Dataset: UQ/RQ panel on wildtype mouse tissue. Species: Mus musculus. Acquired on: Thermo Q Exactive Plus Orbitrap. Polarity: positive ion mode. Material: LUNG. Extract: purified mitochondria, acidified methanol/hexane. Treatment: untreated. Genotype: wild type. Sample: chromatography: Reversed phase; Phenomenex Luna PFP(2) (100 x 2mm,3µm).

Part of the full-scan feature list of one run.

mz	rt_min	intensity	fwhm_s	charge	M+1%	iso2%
627.575	5.08	1.8e4	7	-	-	-
617.463	5.08	1.6e4	6	-	-	-
667.523	5.09	4.2e4	6	1	68	-
738.545	5.09	3.0e4	23	-	-	-
812.706	5.09	2.8e4	7	-	-	-
762.697	5.09	2.0e4	12	-	-	-
925.783	5.09	2.0e4	4	-	-	-
844.713	5.09	2.0e4	5	-	-	-
973.747	5.09	1.5e4	14	-	-	-
763.554	5.09	1.4e4	6	-	-	-
983.797	5.09	1.3e4	4	-	-	-
806.756	5.10	3.1e4	5	-	-	-
813.701	5.10	2.9e4	23	-	-	-
827.720	5.10	2.8e4	7	-	-	-
848.786	5.10	2.7e4	25	-	-	-
933.697	5.10	2.6e4	17	-	-	-
790.732	5.10	2.6e4	6	-	-	-
884.193	5.10	2.5e4	5	2	165	-
812.519	5.10	2.2e4	12	-	-	-
832.745	5.10	2.1e4	6	-	-	-
955.786	5.10	2.0e4	4	1	74	-
953.778	5.10	1.9e4	9	-	-	-
693.686	5.10	1.9e4	4	-	-	-
752.697	5.10	1.9e4	3	-	-	-
712.588	5.10	1.4e4	5	-	-	-
733.553	5.10	1.3e4	4	-	-	-
718.655	5.10	1.3e4	6	-	-	-
775.600	5.11	4.4e4	3	-	-	-
871.716	5.11	4.1e4	7	-	-	-
726.454	5.11	3.7e4	4	-	-	-
755.669	5.11	3.3e4	6	1	54	-
724.665	5.11	3.0e4	18	1	49	-
686.569	5.11	3.0e4	4	-	-	-
760.566	5.11	2.9e4	17	-	-	-
907.677	5.11	2.7e4	4	1	60	-
836.736	5.11	2.7e4	7	1	62	-
799.683	5.11	2.4e4	6	-	-	-
814.684	5.11	2.3e4	6	-	-	-
655.381	5.11	2.2e4	50	-	-	-
649.453	5.11	2.2e4	7	-	-	-
955.776	5.11	2.0e4	5	1	73	79
945.726	5.11	1.8e4	3	-	-	-
779.712	5.11	1.8e4	7	-	-	-
706.511	5.11	1.7e4	22	-	-	-
735.696	5.11	1.7e4	9	-	-	-
619.427	5.11	1.7e4	10	-	-	-
720.543	5.11	1.5e4	4	-	-	-
973.724	5.11	1.5e4	4	-	-	-
842.697	5.12	2.9e4	9	-	-	-
915.709	5.12	2.8e4	18	-	-	-
776.581	5.12	2.6e4	8	-	-	-
918.703	5.12	2.1e4	14	-	-	-
751.706	5.12	1.9e4	8	-	-	-
679.677	5.12	1.6e4	6	-	-	-
821.728	5.12	1.4e4	7	-	-	-
667.641	5.12	1.4e4	9	-	-	-
785.644	5.13	3.5e4	6	1	73	-
916.700	5.13	3.3e4	8	-	-	-
755.682	5.13	3.2e4	10	-	-	-
888.764	5.13	3.0e4	6	-	-	-
834.750	5.13	2.6e4	21	-	-	-
700.562	5.13	2.5e4	4	-	-	-
923.775	5.13	2.4e4	6	-	-	-
903.726	5.13	2.3e4	7	-	-	-
815.687	5.13	2.2e4	6	-	-	-
601.474	5.13	1.7e4	27	-	-	-
708.633	5.14	4.1e4	4	1	61	-
941.742	5.14	3.5e4	17	1	84	-
937.738	5.14	3.3e4	4	-	-	-
669.649	5.14	3.1e4	9	-	-	-
859.695	5.14	2.4e4	12	-	-	-
792.728	5.14	2.2e4	8	-	-	-
863.607	5.14	2.2e4	4	-	-	-
913.218	5.14	1.9e4	6	-	-	-
759.597	5.14	1.8e4	14	-	-	-
723.675	5.14	1.7e4	6	-	-	-
705.659	5.14	1.6e4	6	-	-	-
790.574	5.14	1.6e4	4	-	-	-
753.684	5.14	1.5e4	12	-	-	-
758.672	5.14	1.5e4	16	-	-	-
717.533	5.14	1.4e4	3	-	-	-
688.647	5.15	4.1e4	5	-	-	-
750.718	5.15	3.5e4	24	-	-	-
780.689	5.15	3.2e4	4	1	78	-
690.640	5.15	2.3e4	22	-	-	-
782.701	5.15	2.1e4	12	-	-	-
729.546	5.15	1.5e4	5	-	-	-
908.793	5.15	1.4e4	6	-	-	-
749.709	5.15	1.4e4	7	-	-	-
949.944	5.16	3.9e4	3	-	-	-
841.694	5.16	3.6e4	11	-	-	-
757.684	5.16	2.7e4	22	-	-	-
966.758	5.16	2.5e4	4	-	-	-
967.779	5.16	2.2e4	3	-	-	-
682.615	5.16	2.0e4	8	-	-	-
931.729	5.16	1.9e4	9	-	-	-
876.807	5.16	1.8e4	10	-	-	-
641.588	5.17	4.8e4	10	-	-	-
781.415	5.17	1.6e4	4	1	54	-
602.579	5.17	1.6e4	8	-	-	-
